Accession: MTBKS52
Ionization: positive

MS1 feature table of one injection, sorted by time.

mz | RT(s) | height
139.027 | 185 | 1.0e1
110.020 | 185 | 1.0e1
158.006 | 186 | 3.4e1
186.963 | 186 | 2.9e1
112.020 | 188 | 9.1e0
169.982 | 188 | 1.1e1
186.961 | 190 | 3.2e1
130.970 | 190 | 5.1e1
145.932 | 191 | 1.5e1
192.069 | 191 | 1.8e1
229.157 | 192 | 1.7e1
146.064 | 192 | 1.6e1
206.113 | 192 | 1.4e1
154.990 | 192 | 1.2e1
102.013 | 192 | 1.0e1
143.964 | 193 | 9.1e0
307.176 | 193 | 4.2e1
165.057 | 193 | 1.6e1
420.137 | 193 | 9.1e0
353.091 | 194 | 2.7e1
114.973 | 194 | 1.1e1
727.203 | 196 | 1.4e1
112.021 | 196 | 1.1e1
115.972 | 197 | 1.0e1
110.018 | 197 | 1.2e1
169.981 | 197 | 1.1e1
100.509 | 197 | 9.3e0
158.006 | 199 | 2.5e1
419.132 | 199 | 2.3e1
727.221 | 201 | 9.1e0
599.170 | 202 | 2.9e1
599.160 | 203 | 3.6e1
145.932 | 203 | 1.5e1
464.188 | 203 | 1.3e1
102.014 | 203 | 9.1e0
102.014 | 204 | 9.1e0
130.011 | 204 | 1.4e1
743.218 | 204 | 1.2e1
141.962 | 205 | 3.3e1
156.974 | 208 | 1.1e1
